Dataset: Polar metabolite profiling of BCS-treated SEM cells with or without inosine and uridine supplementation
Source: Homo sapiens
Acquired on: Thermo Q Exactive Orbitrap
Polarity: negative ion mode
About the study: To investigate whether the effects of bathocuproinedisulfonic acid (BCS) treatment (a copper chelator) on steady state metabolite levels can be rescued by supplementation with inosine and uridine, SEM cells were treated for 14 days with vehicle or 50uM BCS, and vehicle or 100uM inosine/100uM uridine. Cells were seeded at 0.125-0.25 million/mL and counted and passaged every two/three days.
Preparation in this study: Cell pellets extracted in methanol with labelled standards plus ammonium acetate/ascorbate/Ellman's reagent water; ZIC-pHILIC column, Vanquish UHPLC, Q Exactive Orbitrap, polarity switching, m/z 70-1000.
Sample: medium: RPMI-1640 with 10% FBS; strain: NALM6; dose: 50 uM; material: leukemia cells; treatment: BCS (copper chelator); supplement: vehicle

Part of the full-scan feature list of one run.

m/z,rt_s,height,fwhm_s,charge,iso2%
377.053,375,2.9e5,14,-,-
191.029,375,2.8e5,15,-,-
699.011,375,2.6e5,13,-,-
152.997,375,1.9e5,10,-,-
423.058,376,1.7e6,28,-,-
141.021,376,9.5e5,21,-,-
249.062,376,9.1e5,42,-,-
83.014,376,7.2e5,62,-,-
493.064,376,6.0e5,15,-,-
322.003,376,6.0e5,14,-,-
518.963,376,5.7e5,14,-,-
365.036,376,5.7e5,12,-,-
189.041,376,4.7e5,7,-,-
169.015,376,3.7e5,22,-,-
226.019,376,3.6e5,32,-,-
159.031,376,3.0e5,55,-,-
143.109,376,2.3e5,21,-,-
333.018,376,2.1e5,7,-,-
199.992,376,1.8e5,10,-,-
259.046,377,1.9e6,28,-,-
460.078,377,9.4e5,21,-,-
305.051,377,7.5e5,36,-,-
153.020,377,5.7e5,14,-,-
287.058,377,5.7e5,14,-,-
126.021,377,4.1e5,10,-,-
228.997,377,4.0e5,8,-,-
193.036,377,2.5e5,15,-,-
417.048,377,2.4e5,13,-,-
225.041,377,2.2e5,29,-,-
198.986,377,2.0e5,8,-,-
276.072,377,1.9e5,12,-,-
190.950,377,1.9e5,9,-,-
72.993,377,1.9e5,13,-,-
218.036,378,9.5e5,12,-,-
113.026,378,6.3e5,42,-,-
275.997,378,4.8e5,18,-,-
593.117,378,4.4e5,24,-,-
453.088,378,3.8e5,17,-,-
189.091,378,2.6e5,6,-,-
109.042,378,2.3e5,8,-,-
114.021,378,2.3e5,15,-,-
186.088,378,2.1e5,7,-,-
152.036,378,1.7e5,7,-,-
71.014,379,8.5e5,15,-,-
278.013,379,4.9e5,8,-,-
297.046,379,3.4e5,13,-,-
398.058,379,2.8e5,18,-,-
118.016,379,1.8e5,38,-,-
169.989,379,1.8e5,12,-,-
184.980,379,1.7e5,32,-,-
592.122,379,1.7e5,7,-,-
87.009,380,1.6e6,16,-,-
405.047,380,1.2e6,29,-,-
207.035,380,5.0e5,21,-,-
151.062,380,4.6e5,16,-,-
487.094,380,4.3e5,14,-,-
106.997,380,3.9e5,5,-,-
394.915,380,3.7e5,13,-,-
469.083,380,3.1e5,10,-,-
367.006,380,2.9e5,15,-,-
260.054,380,2.4e5,16,-,-
126.906,380,2.3e5,9,-,-
477.088,380,2.0e5,20,-,-
85.004,382,2.5e5,67,-,-
820.574,382,2.5e5,38,-,-
360.071,382,2.4e5,15,-,-
182.996,382,2.1e5,34,-,-
131.017,382,2.0e5,13,-,-
215.978,382,1.7e5,23,-,-
213.041,382,1.4e5,27,-,-
347.026,383,3.2e5,21,-,-
374.077,383,2.5e5,15,-,-
241.036,383,2.0e5,17,-,-
320.043,384,1.1e6,16,-,-
375.074,384,8.2e5,20,-,-
380.986,384,5.8e5,38,-,-
437.074,384,3.7e5,21,-,-
602.003,384,2.3e5,13,-,-
214.036,384,1.9e5,17,-,-
379.007,384,1.7e5,16,-,-
521.059,384,1.4e5,21,-,-
75.009,385,1.4e6,8,-,-
215.020,385,1.4e6,16,-,-
88.004,385,1.4e6,14,-,-
138.003,385,9.8e5,35,-,-
523.074,385,9.2e5,32,-,-
476.085,385,8.2e5,17,-,-
323.043,385,5.9e5,22,-,-
217.036,385,4.9e5,32,-,-
153.021,385,4.5e5,17,-,-
719.037,385,4.0e5,14,-,-
136.042,385,2.8e5,42,-,-
440.086,385,1.8e5,16,-,-
148.995,385,1.8e5,8,-,-
407.047,386,5.9e5,23,-,-
421.054,386,3.8e5,10,-,-
515.088,386,3.1e5,15,-,-
395.167,386,3.0e5,18,-,-
475.088,386,2.3e5,23,-,-
302.052,386,2.1e5,30,-,-
199.171,386,1.8e5,30,-,-
304.048,386,1.7e5,14,-,-
129.058,386,1.6e5,8,-,-
418.067,386,1.6e5,6,-,-
151.995,386,1.6e5,8,-,-
173.027,386,1.2e5,14,-,-
201.041,387,1.2e6,40,1,-
217.017,387,3.0e5,29,-,-
531.116,387,2.4e5,20,-,-
223.047,387,2.1e5,32,-,-
232.047,387,1.6e5,22,-,-
322.047,387,1.5e5,17,-,-
487.054,387,1.5e5,12,-,-
679.019,387,1.2e5,9,-,-
256.047,387,1.0e5,8,-,-
243.051,389,1.2e6,28,-,-
325.184,389,1.2e6,82,-,-
131.036,389,1.0e6,15,-,-
339.200,389,7.4e5,68,-,-
575.107,389,7.1e5,14,1,-
419.065,389,4.1e5,22,-,-
183.031,389,3.7e5,23,-,-
574.111,389,2.2e5,16,-,-
140.037,389,2.0e5,42,-,-
372.026,389,1.4e5,9,-,-
821.577,389,1.4e5,25,-,-
521.077,389,1.2e5,7,-,-
395.045,389,1.0e5,6,-,-
505.064,390,1.6e6,17,1,-
479.085,390,6.0e5,25,1,-
504.066,390,4.4e5,17,-,-
584.977,390,3.4e5,21,-,-
381.032,390,3.1e5,20,-,-
605.003,390,2.0e5,21,-,-
701.026,390,1.9e5,9,-,-
571.076,390,1.7e5,8,-,-
519.079,390,1.6e5,13,-,-
306.055,390,1.5e5,12,-,-
129.016,390,1.5e5,7,-,-
476.071,390,9.4e4,9,-,-
389.053,391,3.0e5,21,-,-
295.885,391,3.0e5,36,-,-
422.003,391,2.9e5,32,-,-
403.555,391,2.9e5,16,-,-
391.068,391,2.2e5,19,-,-
229.036,391,2.2e5,29,-,-
183.014,391,2.0e5,82,-,-
173.047,391,1.5e5,20,-,-
363.996,391,1.5e5,16,-,-
325.067,391,1.2e5,17,-,-
183.000,391,9.3e4,9,-,-
141.021,392,9.1e5,17,-,-
390.049,392,7.5e5,22,-,-
349.058,392,3.8e5,28,-,-
520.075,392,3.0e5,15,-,-
191.057,392,2.2e5,12,-,-
808.122,392,2.1e5,22,-,-
262.057,392,1.7e5,24,-,-
625.951,393,6.1e5,24,1,-
424.053,393,4.7e5,20,-,-
522.077,393,2.4e5,24,-,-
391.088,393,2.3e5,28,-,-
221.031,393,1.8e5,20,-,-
340.204,393,1.6e5,12,-,-
549.986,393,1.6e5,12,-,-
235.046,393,1.6e5,18,-,-
87.045,393,1.5e5,17,-,-
249.025,393,1.4e5,20,-,-
334.998,393,1.3e5,19,-,-
71.014,394,6.1e5,7,-,-
408.059,394,5.2e5,17,-,-
242.177,394,3.7e5,83,-,-
394.761,394,3.2e5,8,-,-
407.027,394,3.1e5,13,-,-
277.944,394,2.7e5,28,-,-
503.084,394,2.2e5,10,-,-
245.972,394,2.0e5,30,-,-
207.015,394,1.4e5,7,-,-
475.054,394,9.2e4,8,-,-
331.048,395,5.3e5,21,-,-
143.036,395,2.2e5,40,-,-
432.046,395,2.1e5,8,-,-
404.086,395,2.0e5,21,-,-
207.030,395,1.8e5,28,-,-
115.078,395,1.7e5,12,-,-
327.047,395,1.3e5,7,-,-
230.067,395,1.2e5,16,-,-
401.057,397,9.4e5,24,-,-
425.057,397,7.1e5,13,1,74
173.083,397,6.0e5,13,-,-
257.031,397,5.8e5,16,-,-
433.043,397,4.7e5,15,-,-
377.053,397,4.5e5,22,-,-
228.993,397,4.2e5,19,-,-
291.008,397,3.6e5,20,-,-
395.174,397,2.6e5,15,-,-
443.068,397,2.2e5,5,-,-
145.052,397,1.8e5,15,-,-
629.004,397,1.7e5,10,-,-
322.998,397,1.5e5,9,-,-
336.327,397,1.5e5,16,-,-
129.032,397,1.5e5,21,-,-
274.057,397,1.3e5,19,-,-
541.084,397,1.3e5,8,-,-
393.067,397,1.2e5,17,-,-
210.984,397,1.2e5,9,-,-
95.014,397,1.1e5,9,-,-
511.074,397,1.0e5,7,-,-
139.995,397,1.0e5,6,-,-
382.063,398,6.8e5,21,-,-
325.998,398,3.3e5,10,-,-
347.043,398,2.2e5,19,-,-
127.041,398,1.9e5,20,-,-
151.998,398,1.9e5,6,-,-
227.202,398,1.5e5,28,-,-
375.038,398,1.5e5,16,-,-
106.042,398,1.4e5,7,-,-
248.973,398,1.3e5,14,-,-
232.008,398,1.2e5,10,-,-
766.544,398,9.4e4,10,-,-
319.987,398,8.7e4,7,-,-
185.988,399,6.6e5,23,-,-
122.026,399,3.6e5,77,-,-
379.978,399,2.3e5,35,-,-
403.061,399,2.2e5,17,-,-
394.080,399,2.1e5,10,-,-
451.090,399,1.4e5,19,-,-
492.080,399,1.0e5,8,-,-
71.014,400,6.8e5,7,-,-
379.069,400,5.6e5,12,-,-
170.995,400,4.3e5,15,-,-
331.067,400,3.6e5,20,-,-
493.100,400,2.2e5,16,-,-
378.073,400,1.5e5,14,-,-
100.986,400,1.3e5,36,-,-
166.055,401,2.9e5,47,-,-
397.080,401,2.9e5,8,-,-
383.101,401,2.7e5,8,-,-
326.188,401,2.5e5,53,-,-
389.073,401,1.9e5,17,-,-
122.977,401,1.6e5,20,-,-
82.030,401,1.2e5,14,-,-
368.966,401,1.0e5,15,-,-
135.972,401,9.2e4,10,-,-
226.997,402,1.4e6,21,-,-
167.022,402,8.0e5,13,-,-
413.074,402,7.5e5,8,-,-
394.068,402,5.6e5,9,-,-
465.105,402,3.4e5,9,-,-
467.085,402,3.3e5,20,-,-
208.987,402,3.1e5,20,-,-
377.072,402,2.9e5,16,-,-
393.049,402,2.8e5,9,-,-
354.057,402,2.6e5,22,-,-
293.069,402,2.4e5,20,-,-
410.075,402,2.4e5,10,-,-
509.096,402,2.2e5,6,-,-
297.883,402,2.1e5,35,-,-
125.026,402,2.1e5,39,-,-
412.078,402,1.8e5,8,-,-
151.998,402,1.6e5,7,-,-
251.997,402,1.2e5,19,-,-
111.021,402,1.1e5,8,-,-
350.054,404,7.0e5,21,-,-
449.074,404,6.5e5,21,1,-
351.074,404,6.0e5,12,-,-
433.079,404,5.8e5,15,-,-
352.057,404,4.9e5,48,-,-
399.095,404,4.3e5,8,-,-
383.064,404,3.8e5,10,-,-
364.054,404,3.7e5,28,-,-
319.067,404,1.5e5,12,-,-
435.095,404,1.1e5,14,-,-
393.084,404,9.6e4,6,-,-
88.004,405,1.9e6,16,-,-
365.053,405,1.4e6,10,1,-
369.084,405,7.8e5,10,-,-
201.053,405,7.4e5,14,-,-
323.079,405,6.0e5,14,-,-
405.084,405,6.0e5,20,-,-
477.069,405,5.6e5,29,-,-
378.048,405,4.7e5,21,-,-
334.058,405,3.3e5,17,1,-
641.017,405,3.1e5,12,-,-
267.072,405,2.2e5,16,-,-
421.079,405,1.9e5,19,-,-
379.088,405,1.9e5,30,-,-
409.079,405,1.5e5,19,-,-
363.094,405,1.5e5,17,-,-
379.007,405,1.3e5,9,-,-
84.009,405,8.8e4,5,-,-
249.043,406,1.3e6,16,-,-
75.009,406,1.2e6,17,-,-
277.037,406,7.9e5,12,-,-
212.076,406,3.8e5,65,-,-
248.046,406,2.8e5,9,-,-
448.078,406,1.9e5,20,-,-
321.064,406,1.6e5,21,-,-
152.982,406,1.5e5,27,-,-
248.078,406,1.3e5,15,-,-
333.063,406,1.3e5,14,-,-
338.078,407,1.3e6,10,-,-
366.073,407,1.0e6,10,-,-
291.083,407,4.3e5,21,-,-
233.048,407,3.5e5,9,-,-
200.998,407,3.4e5,76,-,-
368.089,407,2.5e5,8,-,-
382.052,407,2.3e5,8,-,-
261.043,407,2.1e5,12,-,-
664.119,408,6.5e5,15,1,-
106.997,408,3.6e5,16,-,-
276.041,408,2.7e5,10,-,-
357.067,408,2.0e5,12,-,-
350.078,408,1.8e5,12,-,-
101.004,409,3.3e5,16,-,-
148.995,409,1.7e5,19,-,-
262.018,409,1.7e5,13,-,-
353.008,411,4.3e5,16,-,-
606.974,411,2.7e5,15,-,-
103.008,411,2.0e5,5,-,-
435.078,411,2.0e5,9,-,-
152.037,411,1.8e5,28,-,-
397.062,411,1.3e5,7,-,-
330.047,412,4.3e5,36,-,-
135.021,412,3.7e5,14,-,-
178.993,412,2.6e5,68,-,-
310.056,412,2.5e5,18,-,-
177.032,412,2.4e5,37,-,-
352.069,412,2.2e5,16,-,-
264.061,412,2.0e5,21,-,-
149.047,412,1.4e5,7,-,-
138.969,412,1.4e5,10,-,-
95.014,412,1.1e5,6,-,-
117.021,413,1.5e6,32,-,-
135.036,413,1.4e6,15,-,-
313.023,413,7.6e5,15,-,-
134.989,413,6.9e5,16,-,-
162.970,413,5.5e5,15,-,-
356.055,413,5.1e5,23,-,-
185.970,413,3.8e5,21,-,-
169.009,413,3.6e5,130,-,-
163.012,413,3.2e5,13,-,-
184.962,413,2.9e5,16,-,-
364.056,413,2.8e5,8,-,-
306.907,413,2.4e5,9,-,-
135.014,413,2.2e5,13,-,-
189.022,413,1.9e5,12,-,-
193.036,413,1.5e5,9,-,-
96.960,413,1.2e5,12,-,-
163.018,414,1.4e6,10,-,-
299.062,414,7.6e5,17,-,-
163.016,414,6.4e5,9,-,-
157.013,414,4.5e5,16,-,-
373.062,414,4.2e5,20,-,-
459.044,414,3.9e5,9,-,-
124.000,414,3.9e5,27,-,-
163.037,414,3.8e5,14,-,-
271.067,414,3.3e5,10,-,-
292.067,414,2.9e5,17,-,-
205.160,414,2.1e5,40,-,-
375.034,414,1.8e5,9,-,-
112.989,415,7.5e5,12,-,-
297.153,415,2.9e5,55,-,-
353.036,415,2.8e5,23,-,-
76.764,415,2.1e5,21,-,-
187.026,415,1.4e5,8,-,-
403.029,415,1.2e5,13,-,-
515.034,416,6.2e5,13,-,-
418.995,416,5.9e5,14,-,-
105.009,416,5.5e5,16,-,-
329.073,416,4.7e5,9,-,-
394.009,416,3.1e5,20,-,-
85.010,416,2.9e5,25,-,-
558.997,416,2.8e5,15,-,-
191.025,416,2.4e5,10,-,-
351.002,416,2.3e5,24,-,-
85.008,416,1.9e5,31,-,-
139.995,416,1.2e5,7,-,-
134.990,417,8.0e5,10,-,-
487.039,417,7.6e5,13,-,-
290.057,417,3.9e5,9,-,-
103.001,417,3.7e5,13,-,-
256.237,417,2.8e5,65,-,-
102.976,417,2.1e5,21,-,-
231.032,417,2.0e5,25,-,-
144.003,417,1.6e5,16,-,-
357.057,417,1.6e5,23,-,-
349.039,419,1.6e6,16,-,-
446.990,419,5.1e5,21,-,-
262.062,419,4.2e5,15,-,-
293.176,419,4.2e5,81,-,-
354.068,419,3.8e5,14,-,-
273.073,419,3.2e5,18,-,-
203.038,419,2.7e5,22,-,-
325.058,419,2.7e5,24,-,-
141.021,419,2.5e5,10,-,-
365.012,419,2.5e5,15,-,-
185.007,419,2.1e5,9,-,-
122.977,419,2.0e5,13,-,-
81.046,419,2.0e5,52,-,-
